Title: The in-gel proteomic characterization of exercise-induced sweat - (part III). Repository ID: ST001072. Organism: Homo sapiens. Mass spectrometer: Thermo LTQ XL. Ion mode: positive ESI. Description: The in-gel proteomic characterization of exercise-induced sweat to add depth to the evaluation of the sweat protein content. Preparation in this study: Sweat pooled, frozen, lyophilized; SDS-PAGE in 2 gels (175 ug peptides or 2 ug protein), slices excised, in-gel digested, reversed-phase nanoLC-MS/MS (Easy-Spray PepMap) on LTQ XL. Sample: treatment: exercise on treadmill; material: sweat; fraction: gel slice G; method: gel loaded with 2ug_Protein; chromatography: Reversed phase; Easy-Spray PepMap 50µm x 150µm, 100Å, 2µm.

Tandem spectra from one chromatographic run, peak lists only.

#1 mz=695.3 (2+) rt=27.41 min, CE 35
m/z (Th)	Abund
393.1	0.075
421.1	0.107
481.3	0.396
482.4	0.171
483.3	0.079
523.1	0.069
532.2	0.074
540.4	0.112
550.3	0.126
565.2	0.071
566.8	0.317
568.2	0.315
623.3	0.099
638.2	0.096
651.6	0.066
669.6	0.065
675.3	0.199
676.3	0.230
677.4	0.165
678.2	0.071
679.4	0.199
686.4	0.071
804.4	0.107
822.4	0.952
891.2	0.076
956.8	0.122
969.6	1.000
1132.6	0.554

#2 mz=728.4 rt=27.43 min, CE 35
m/z (Th)	Abund
538.4	0.028
556.4	1.000
709.5	0.022
710.3	0.041
711.3	0.040

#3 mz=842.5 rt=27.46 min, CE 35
m/z (Th)	Abund
255.0	0.183
272.2	0.119
282.1	0.063
353.3	0.066
383.3	0.056
422.2	0.070
436.2	0.312
454.4	0.158
472.3	0.073
513.4	0.207
535.3	0.194
553.5	0.178
571.4	0.073
672.6	0.061
780.5	0.099
796.9	0.063
798.6	0.593
799.7	0.057
800.7	0.064
805.9	0.084
806.8	0.060
807.8	0.060
812.7	0.136
822.0	0.064
822.8	0.055
823.9	0.264
824.6	1.000
825.7	0.358

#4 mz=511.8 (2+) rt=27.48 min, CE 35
m/z (Th)	Abund
225.2	0.137
270.1	0.188
377.5	0.285
381.3	0.495
383.1	0.149
397.3	0.189
417.9	0.151
426.2	0.123
426.9	0.670
440.4	0.191
452.1	0.130
466.1	0.174
475.0	0.160
476.3	0.449
483.2	0.192
484.5	0.131
491.1	0.190
493.0	0.578
494.1	0.660
502.4	0.244
503.1	0.323
553.3	0.362
640.4	1.000
641.5	0.202
753.6	0.560
754.6	0.309
852.6	0.182
876.7	0.204

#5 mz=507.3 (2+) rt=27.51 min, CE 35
m/z (Th)	Abund
186.1	0.050
196.1	0.059
232.1	0.080
241.2	0.226
258.2	0.417
269.1	0.050
286.1	0.285
441.2	0.122
443.3	0.420
444.3	0.518
447.2	0.042
456.1	0.045
458.4	0.062
487.0	0.160
488.3	0.066
489.1	0.174
490.0	0.095
498.2	0.104
498.9	0.081
526.0	0.060
553.5	0.045
554.3	0.201
556.5	0.170
557.5	0.159
571.2	0.181
728.4	0.950
729.5	1.000
752.4	0.056

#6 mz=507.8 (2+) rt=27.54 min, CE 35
m/z (Th)	Abund
186.1	0.028
232.1	0.064
241.2	0.193
258.1	0.340
286.1	0.256
347.3	0.029
441.2	0.073
443.5	0.164
444.4	0.481
458.2	0.066
487.0	0.048
489.1	0.040
490.1	0.075
498.2	0.036
499.0	0.108
526.2	0.046
543.3	0.028
553.7	0.048
554.3	0.131
556.5	0.055
557.4	0.140
571.3	0.150
672.6	0.027
728.6	0.382
729.5	1.000
730.5	0.048
783.6	0.032
828.7	0.030

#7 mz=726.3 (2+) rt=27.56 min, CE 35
m/z (Th)	Abund
235.0	0.068
288.3	0.120
389.4	0.155
477.2	0.100
557.5	1.000
600.3	0.087
606.3	0.112
609.4	0.480
661.3	0.063
690.6	0.048
699.5	0.081
707.4	0.073
708.3	0.144
709.2	0.052
716.8	0.112
717.6	0.658
846.6	0.493
877.3	0.082
895.4	0.433
957.6	0.051
975.5	0.637
1063.5	0.143
1086.6	0.070
1104.6	0.493
1164.5	0.191
1217.7	0.107
1259.6	0.077
1277.8	0.110

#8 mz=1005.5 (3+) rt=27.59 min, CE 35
m/z (Th)	Abund
751.6	0.023
776.0	0.023
843.7	0.086
880.5	0.023
897.7	0.071
951.8	0.261
987.3	0.066
988.2	0.069
1061.9	0.042
1145.4	0.036
1154.7	0.049
1163.4	1.000
1244.1	0.031
1244.8	0.026
1264.9	0.119
1345.6	0.025
1346.5	0.020
1427.1	0.056
1566.7	0.039

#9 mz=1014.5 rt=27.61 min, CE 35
m/z (Th)	Abund
330.2	0.069
347.2	0.271
366.3	0.040
383.3	0.035
384.3	0.033
410.3	0.032
426.3	0.049
427.4	0.033
443.5	0.055
444.4	0.090
521.3	0.063
522.4	0.030
538.5	0.046
539.4	0.218
556.4	1.000
557.4	0.930
571.2	0.032
654.6	0.054
669.4	0.031
949.8	0.039
969.8	0.032
978.5	0.120
979.5	0.129
980.6	0.054
992.9	0.053
995.8	0.178
996.6	0.518
997.7	0.181

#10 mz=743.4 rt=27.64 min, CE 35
m/z (Th)	Abund
254.3	0.035
255.2	0.200
272.3	0.103
320.2	0.123
337.2	0.122
355.2	0.047
368.4	0.038
385.3	0.041
409.1	0.031
436.1	0.183
454.3	0.075
472.4	0.037
571.6	0.041
628.9	0.030
664.6	0.036
681.5	0.048
696.9	0.040
698.9	0.067
699.7	0.410
707.4	0.066
708.4	0.044
713.6	0.072
715.6	0.037
721.2	0.034
723.1	0.032
725.5	1.000
726.6	0.103
734.1	0.036

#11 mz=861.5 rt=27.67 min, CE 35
m/z (Th)	Abund
261.1	0.036
279.2	0.024
310.1	0.055
342.3	0.043
389.2	0.076
407.3	1.000
439.3	0.020
455.4	0.025
502.4	0.047
519.9	0.037
520.5	0.379
602.5	0.024
631.4	0.031
649.6	0.065
715.5	0.034
791.3	0.052
792.1	0.035
842.7	0.037
843.6	0.060
852.3	0.020

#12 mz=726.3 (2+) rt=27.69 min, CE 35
m/z (Th)	Abund
235.1	0.072
288.2	0.093
389.4	0.151
447.2	0.065
477.2	0.114
557.5	1.000
600.4	0.102
606.2	0.140
609.4	0.520
682.4	0.070
690.1	0.068
699.6	0.067
707.5	0.170
708.3	0.333
709.3	0.102
716.7	0.238
717.5	0.818
846.6	0.558
877.6	0.074
894.9	0.071
895.5	0.357
957.6	0.070
975.7	0.586
1063.7	0.107
1104.6	0.568
1164.7	0.150
1217.7	0.108
1277.7	0.118

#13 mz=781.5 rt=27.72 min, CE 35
m/z (Th)	Abund
228.9	0.027
244.2	0.171
266.1	0.041
310.3	0.134
326.1	0.065
339.3	0.033
357.2	0.134
379.2	0.115
397.2	0.041
407.2	0.148
423.2	0.032
425.3	0.760
492.2	0.090
510.5	0.271
520.3	0.085
537.9	0.114
538.5	0.650
553.4	1.000
648.4	0.056
666.0	0.085
666.6	0.878
717.4	0.027
746.4	0.026
762.6	0.109
763.5	0.205
764.6	0.125
771.3	0.028
772.6	0.050

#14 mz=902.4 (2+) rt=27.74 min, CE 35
m/z (Th)	Abund
328.3	0.036
399.1	0.089
527.3	0.280
564.4	0.034
639.4	0.053
677.5	0.056
685.6	0.027
694.6	0.031
738.8	0.045
824.6	0.033
845.2	0.034
867.5	0.050
870.5	0.046
883.7	0.101
884.6	0.121
885.6	0.047
937.7	0.045
1123.5	0.028
1127.4	0.046
1213.7	0.045
1240.6	0.031
1259.8	0.057
1277.7	1.000
1278.7	0.115
1388.1	0.025
1405.6	0.033
1476.8	0.026
1570.8	0.045

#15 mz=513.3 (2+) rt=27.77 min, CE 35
m/z (Th)	Abund
144.0	0.026
170.2	0.030
171.1	0.140
182.1	0.023
253.2	0.020
269.3	0.025
270.2	0.110
281.1	0.101
298.1	0.142
424.4	0.060
433.3	0.060
443.3	0.247
470.3	0.088
477.0	0.021
494.4	0.023
495.2	0.060
496.2	0.039
503.7	0.035
504.9	0.091
556.4	0.233
583.4	0.061
671.6	0.027
728.5	1.000
729.4	0.106
827.5	0.152
865.7	0.036
882.5	0.182
883.5	0.020

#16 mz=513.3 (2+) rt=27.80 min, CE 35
m/z (Th)	Abund
144.1	0.025
170.1	0.024
171.0	0.140
182.0	0.031
270.1	0.110
281.1	0.093
298.2	0.122
424.3	0.052
433.4	0.068
443.3	0.230
470.3	0.060
494.4	0.025
495.2	0.060
496.3	0.033
503.5	0.020
504.7	0.095
556.4	0.199
557.5	0.021
583.3	0.070
671.5	0.026
728.4	1.000
729.4	0.102
827.5	0.130
865.6	0.049
882.6	0.204

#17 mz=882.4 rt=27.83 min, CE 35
m/z (Th)	Abund
556.4	0.213
865.4	1.000

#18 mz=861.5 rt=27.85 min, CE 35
m/z (Th)	Abund
261.2	0.027
310.1	0.055
320.3	0.023
342.2	0.038
389.4	0.052
407.2	1.000
427.4	0.027
455.1	0.030
502.3	0.055
513.4	0.039
520.5	0.388
602.4	0.027
649.3	0.063
746.9	0.034
762.6	0.025
790.8	0.029
791.5	0.130
792.2	0.064
794.1	0.035
797.1	0.026
815.5	0.025
816.6	0.025
825.2	0.023
841.0	0.040
842.5	0.079
843.3	0.107
844.3	0.065
851.8	0.030

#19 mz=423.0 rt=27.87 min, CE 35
m/z (Th)	Abund
148.1	0.043
181.0	0.127
182.0	0.020
200.1	0.030
210.1	0.027
232.0	0.043
265.0	1.000
266.1	0.101
322.9	0.039
379.1	0.020
394.2	0.024
403.5	0.027
404.3	0.092
405.2	0.107
406.1	0.022
413.5	0.124

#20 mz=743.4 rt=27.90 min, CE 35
m/z (Th)	Abund
255.2	0.190
272.4	0.098
320.3	0.220
337.3	0.093
385.2	0.065
436.2	0.158
454.3	0.086
472.4	0.061
628.8	0.058
664.3	0.065
681.5	0.081
696.9	0.057
698.7	0.069
699.5	0.553
702.4	0.085
703.3	0.089
707.4	0.082
711.2	0.161
712.2	0.253
713.6	0.102
720.7	0.299
721.7	0.066
724.3	0.107
725.0	0.330
725.6	1.000
726.5	0.187
733.6	0.188
734.4	0.080

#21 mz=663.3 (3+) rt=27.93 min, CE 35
m/z (Th)	Abund
304.2	0.354
414.3	0.155
460.0	0.218
547.4	0.536
548.4	0.134
580.9	0.438
581.6	0.205
584.5	0.141
601.2	0.176
606.9	0.845
626.0	0.653
638.4	0.250
646.2	0.134
654.0	0.174
694.1	0.159
703.0	0.363
703.6	0.204
732.5	0.432
733.4	0.137
752.7	0.547
788.0	0.429
788.7	0.498
828.4	0.158
843.4	0.483
845.5	0.955
846.1	1.000
918.7	0.162
938.3	0.227

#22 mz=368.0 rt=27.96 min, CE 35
m/z (Th)	Abund
138.0	0.040
155.9	0.044
200.0	0.070
204.1	0.058
205.2	0.032
232.0	0.115
234.0	0.243
250.0	0.030
254.2	0.096
265.0	0.754
266.1	1.000
282.1	0.207
292.1	0.037
307.4	0.040
308.1	0.033
315.3	0.041
322.0	0.049
323.2	0.035
324.2	0.032
326.4	0.028
327.1	0.086
331.9	0.071
339.0	0.037
340.0	0.028
349.2	0.188
350.1	0.299
351.2	0.110
358.5	0.035

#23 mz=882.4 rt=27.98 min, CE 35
m/z (Th)	Abund
556.4	0.225
848.6	0.023
865.5	1.000

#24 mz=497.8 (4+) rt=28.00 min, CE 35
m/z (Th)	Abund
278.6	0.211
366.7	0.296
384.0	0.552
387.7	0.133
416.4	0.181
451.1	0.134
452.0	0.108
457.3	0.166
459.9	1.000
461.0	0.215
462.0	0.113
471.4	0.117
477.2	0.183
479.1	0.633
480.1	0.354
481.1	0.112
488.0	0.169
489.1	0.135
515.5	0.214
524.5	0.976
581.1	0.210
584.4	0.210
626.0	0.217
629.5	0.123
638.5	0.632
694.1	0.142
703.1	0.418
713.6	0.102

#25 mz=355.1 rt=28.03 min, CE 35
m/z (Th)	Abund
267.0	1.000
284.9	0.147
337.1	0.055
339.0	0.041

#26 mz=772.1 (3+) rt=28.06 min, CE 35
m/z (Th)	Abund
498.8	0.070
508.0	0.954
592.4	0.065
601.5	0.329
632.9	0.115
636.9	0.109
642.0	0.327
651.0	0.720
674.6	0.078
690.3	0.147
725.6	0.069
739.6	0.057
740.5	0.063
749.9	0.095
753.5	0.061
754.3	0.246
755.3	0.068
762.9	0.100
830.6	0.065
917.7	0.062
985.7	0.070
1014.7	1.000
1015.7	0.196
1035.3	0.130
1084.8	0.204
1201.5	0.109
1300.6	0.522
1301.8	0.144

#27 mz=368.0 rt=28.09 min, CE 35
m/z (Th)	Abund
176.0	0.028
186.0	0.057
200.0	0.076
204.1	0.055
205.1	0.066
232.0	0.122
234.0	0.222
254.2	0.071
265.0	0.785
266.1	1.000
282.0	0.164
283.0	0.029
291.9	0.059
308.0	0.050
321.2	0.036
322.1	0.068
324.1	0.033
325.2	0.048
327.0	0.124
332.1	0.060
338.2	0.028
339.6	0.051
340.3	0.041
349.2	0.219
350.1	0.397
351.2	0.128
358.6	0.074
359.5	0.033

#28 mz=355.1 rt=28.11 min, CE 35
m/z (Th)	Abund
267.0	1.000
284.9	0.152
337.1	0.045
339.1	0.039

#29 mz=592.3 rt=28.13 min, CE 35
m/z (Th)	Abund
186.0	0.108
233.1	0.140
261.1	0.141
296.2	0.107
314.2	0.309
315.3	0.345
332.2	0.370
371.2	0.125
389.2	0.828
446.2	0.233
464.4	0.196
478.1	0.117
495.4	0.212
505.2	0.158
528.2	0.118
529.3	0.113
546.0	0.230
548.1	0.124
556.3	0.150
557.4	0.165
572.2	0.150
573.9	1.000
574.5	0.749
575.3	0.377
576.2	0.103
580.5	0.097
582.3	0.113
583.2	0.239

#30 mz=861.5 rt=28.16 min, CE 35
m/z (Th)	Abund
261.2	0.061
310.2	0.034
342.2	0.057
389.3	0.094
407.3	1.000
439.4	0.056
502.4	0.049
520.5	0.404
552.4	0.039
581.2	0.040
625.5	0.036
649.4	0.067
715.5	0.049
728.6	0.035
731.6	0.034
745.4	0.041
746.8	0.042
788.4	0.039
791.0	0.084
791.6	0.260
798.0	0.072
824.9	0.063
827.2	0.045
829.4	0.033
842.5	0.218
843.4	0.202
844.3	0.108
847.1	0.051

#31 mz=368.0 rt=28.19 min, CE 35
m/z (Th)	Abund
138.1	0.035
139.1	0.028
156.0	0.053
175.9	0.037
200.0	0.065
204.1	0.055
205.0	0.039
232.0	0.147
234.1	0.226
252.3	0.028
254.2	0.067
258.0	0.029
265.0	0.796
266.0	1.000
281.4	0.040
282.2	0.095
292.1	0.046
307.4	0.032
308.2	0.060
321.4	0.030
322.1	0.046
323.1	0.042
327.0	0.122
332.2	0.059
340.1	0.046
349.0	0.126
350.0	0.413
351.1	0.116

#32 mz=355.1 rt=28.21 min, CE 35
m/z (Th)	Abund
267.0	1.000
285.1	0.137
336.4	0.021
337.1	0.041
338.3	0.022
339.1	0.032

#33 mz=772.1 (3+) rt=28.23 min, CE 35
m/z (Th)	Abund
507.8	0.265
601.4	0.101
636.9	0.093
641.8	0.119
649.6	0.098
650.9	0.119
657.4	0.091
674.4	0.103
690.2	0.347
691.1	0.090
725.4	0.185
727.5	0.093
735.7	0.120
736.5	0.118
739.6	0.193
741.4	0.158
749.4	0.185
752.3	0.194
753.5	0.705
754.5	1.000
755.7	0.225
761.6	0.133
762.7	0.477
858.5	0.171
1014.7	0.335
1072.8	0.265
1073.6	0.108
1300.6	0.234

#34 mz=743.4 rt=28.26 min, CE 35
m/z (Th)	Abund
255.2	0.201
272.3	0.116
320.3	0.067
337.3	0.110
355.2	0.063
409.2	0.059
436.2	0.173
454.3	0.080
472.5	0.081
508.1	0.059
629.0	0.121
664.5	0.115
697.2	0.083
699.5	0.505
701.9	0.068
707.1	0.125
711.6	0.140
712.7	0.116
713.6	0.061
718.8	0.078
719.9	0.062
720.8	0.124
723.1	0.062
725.0	0.431
725.7	1.000
726.6	0.175
733.6	0.209
734.6	0.065

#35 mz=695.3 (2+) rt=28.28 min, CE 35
m/z (Th)	Abund
421.0	0.112
481.2	0.395
482.2	0.175
540.4	0.131
550.3	0.108
567.0	0.321
568.3	0.367
581.1	0.135
638.3	0.198
659.1	0.107
669.4	0.156
672.5	0.130
675.4	0.304
676.5	0.468
677.3	0.554
678.3	0.142
679.4	0.296
683.4	0.132
686.4	0.238
804.4	0.113
822.4	0.947
859.7	0.120
891.0	0.137
891.9	0.137
956.5	0.149
957.2	0.142
969.6	1.000
1132.6	0.522

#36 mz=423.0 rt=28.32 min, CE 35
m/z (Th)	Abund
148.0	0.031
180.9	0.112
200.0	0.039
210.0	0.021
232.0	0.045
265.0	1.000
266.0	0.162
323.0	0.028
387.0	0.024
404.1	0.092
405.1	0.143
413.5	0.079

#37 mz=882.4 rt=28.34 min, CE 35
m/z (Th)	Abund
555.9	0.023
556.5	0.254
848.4	0.033
863.7	0.063
864.9	0.095
865.5	1.000

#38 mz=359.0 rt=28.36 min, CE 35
m/z (Th)	Abund
147.0	0.048
175.1	0.048
226.2	0.035
244.1	0.064
268.2	0.073
269.1	0.183
270.0	0.194
271.0	0.107
284.3	0.055
287.0	0.047
287.9	0.067
298.1	0.062
299.2	0.042
303.0	0.045
313.1	0.050
314.3	0.043
315.0	0.057
323.4	0.054
324.2	0.058
327.0	0.097
330.2	0.052
331.2	0.074
338.9	0.043
340.4	0.486
341.1	1.000
342.1	0.184
349.5	0.084
358.7	0.063

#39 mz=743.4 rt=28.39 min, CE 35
m/z (Th)	Abund
255.2	0.159
272.1	0.071
320.1	0.056
337.3	0.084
341.2	0.047
436.3	0.081
454.4	0.065
614.5	0.073
629.0	0.082
661.0	0.052
664.5	0.054
681.4	0.044
684.9	0.056
697.1	0.057
698.7	0.056
699.6	0.284
702.7	0.055
707.3	0.136
708.2	0.058
711.2	0.051
712.1	0.144
713.6	0.081
715.6	0.082
720.9	0.165
725.0	0.500
725.7	1.000
726.7	0.105
733.8	0.162

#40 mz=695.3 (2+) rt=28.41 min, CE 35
m/z (Th)	Abund
373.1	0.056
460.0	0.098
481.4	0.150
482.3	0.057
521.4	0.058
566.7	0.157
568.2	0.126
634.6	0.062
638.4	0.167
650.7	0.086
651.6	0.094
659.5	0.064
670.6	0.060
674.7	0.102
675.6	0.109
676.7	0.272
677.5	0.833
678.5	1.000
679.5	0.164
685.5	0.075
686.6	0.096
789.6	0.059
822.4	0.470
859.5	0.083
891.7	0.130
956.8	0.113
969.5	0.494
1132.6	0.290

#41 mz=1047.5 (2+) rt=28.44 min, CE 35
m/z (Th)	Abund
614.5	1.000
615.4	0.185
743.6	0.327
846.4	0.251
976.8	0.247
1000.7	0.379
1015.6	0.201
1029.6	0.364
1030.3	0.338
1129.6	0.274
1230.7	0.735
1231.8	0.277
1351.6	0.226
1359.7	0.588
1360.9	0.216
1444.7	0.188
1462.7	0.465
1463.8	0.227
1480.6	0.816
1481.6	0.365
1529.8	0.354
1530.9	0.205
1759.9	0.197
1777.7	0.333
1778.7	0.279
1872.8	0.176
1890.9	0.643
1892.0	0.502

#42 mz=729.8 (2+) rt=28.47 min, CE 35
m/z (Th)	Abund
232.2	0.105
347.2	0.202
488.3	0.033
539.3	0.073
556.6	0.187
557.4	1.000
558.5	0.105
592.4	0.525
602.5	0.045
635.7	0.047
644.8	0.232
679.3	0.024
686.2	0.030
697.1	0.088
704.5	0.048
711.2	0.067
712.3	0.118
720.0	0.026
755.6	0.097
831.5	0.025
849.4	0.190
856.5	0.071
867.4	0.233
971.5	0.109
1100.5	0.032
1127.4	0.024
1157.6	0.133
1255.5	0.108

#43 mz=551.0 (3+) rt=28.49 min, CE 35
m/z (Th)	Abund
338.2	0.046
436.1	0.026
437.0	0.024
483.6	0.025
485.5	0.026
489.5	0.023
498.6	0.058
521.7	0.071
527.5	1.000
531.1	0.052
532.3	0.078
533.2	0.064
541.5	0.023
563.1	0.051
620.8	0.084
676.2	0.037
684.4	0.069
685.1	0.047
717.5	0.030
742.0	0.280
742.6	0.145
790.6	0.060
791.3	0.039

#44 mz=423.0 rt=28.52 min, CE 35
m/z (Th)	Abund
148.0	0.026
181.0	0.110
200.0	0.034
232.1	0.045
265.0	1.000
266.0	0.171
323.1	0.026
404.1	0.081
405.1	0.129
413.5	0.044

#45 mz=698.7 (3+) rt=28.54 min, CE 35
m/z (Th)	Abund
463.1	0.081
489.1	0.085
490.1	0.091
584.0	0.194
602.0	0.076
619.0	0.075
634.4	0.072
636.6	0.086
638.2	0.078
652.0	0.193
653.1	0.091
661.9	0.074
662.8	0.173
663.6	0.120
667.3	0.130
668.4	0.166
670.4	0.107
671.2	0.072
676.1	0.158
677.0	0.081
678.1	0.231
678.9	0.084
679.6	0.141
680.2	1.000
681.2	0.505
689.3	0.240
690.3	0.080
864.4	0.085

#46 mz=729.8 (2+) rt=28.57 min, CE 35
m/z (Th)	Abund
232.1	0.148
347.2	0.246
539.3	0.101
556.8	0.429
557.5	1.000
558.5	0.119
592.4	0.633
602.4	0.043
635.9	0.089
644.9	0.278
686.4	0.039
696.9	0.074
697.6	0.034
704.3	0.047
709.1	0.030
711.2	0.097
712.2	0.137
720.1	0.040
755.5	0.116
849.5	0.178
856.4	0.071
867.4	0.286
971.5	0.129
1100.5	0.039
1127.7	0.030
1157.7	0.158
1237.6	0.042
1255.6	0.118

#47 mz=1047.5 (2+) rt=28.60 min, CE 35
m/z (Th)	Abund
614.4	1.000
615.5	0.177
743.4	0.320
846.6	0.175
864.6	0.186
976.7	0.243
1000.7	0.407
1015.8	0.191
1029.8	0.622
1030.7	0.230
1129.6	0.288
1230.7	0.773
1231.9	0.198
1351.6	0.167
1359.7	0.471
1360.8	0.193
1462.7	0.389
1463.6	0.274
1480.7	0.799
1481.7	0.277
1529.8	0.343
1530.7	0.164
1760.0	0.180
1777.8	0.325
1778.7	0.190
1872.8	0.183
1890.9	0.768
1892.0	0.472

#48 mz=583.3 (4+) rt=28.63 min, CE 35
m/z (Th)	Abund
341.9	0.133
348.2	0.122
391.2	0.105
423.3	0.205
458.0	0.102
466.8	0.107
467.7	0.117
528.4	0.708
529.3	0.224
547.1	0.105
563.1	0.104
564.8	0.245
565.8	0.258
574.7	0.198
596.1	0.130
600.9	0.102
601.9	1.000
602.7	0.254
699.9	0.140
700.8	0.121
743.7	0.237
825.2	0.318
832.5	0.144
853.7	0.181
854.5	0.106
921.4	0.244
986.9	0.306
987.9	0.118

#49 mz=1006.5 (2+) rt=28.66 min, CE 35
m/z (Th)	Abund
521.4	0.052
620.4	0.045
757.8	0.040
799.5	0.045
843.9	0.044
876.6	0.038
880.6	0.035
884.8	0.066
897.8	0.085
942.2	0.036
951.8	0.132
973.3	0.033
976.2	0.113
984.5	0.074
985.2	1.000
987.7	0.099
988.6	0.219
1056.7	0.035
1163.2	0.173
1164.0	0.399
1164.9	0.041
1296.6	0.033
1314.5	0.072
1315.7	0.031
1427.7	0.051
1514.7	0.145
1515.8	0.031
1567.8	0.037

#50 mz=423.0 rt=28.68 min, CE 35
m/z (Th)	Abund
148.1	0.030
181.0	0.091
182.0	0.024
200.1	0.029
232.0	0.047
265.0	1.000
266.1	0.156
323.1	0.032
404.1	0.088
405.1	0.119
413.3	0.046

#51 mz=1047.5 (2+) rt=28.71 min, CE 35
m/z (Th)	Abund
614.6	0.550
717.4	0.104
743.6	0.126
846.5	0.240
854.7	0.091
864.4	0.099
871.5	0.116
891.5	0.155
976.6	0.099
1000.7	0.331
1011.1	0.093
1028.9	0.465
1029.8	1.000
1030.8	0.160
1076.5	0.101
1129.6	0.161
1223.2	0.117
1230.7	0.472
1333.7	0.119
1341.6	0.093
1359.9	0.366
1444.5	0.092
1462.6	0.308
1480.6	0.621
1529.8	0.237
1777.7	0.222
1873.2	0.121
1890.9	0.392
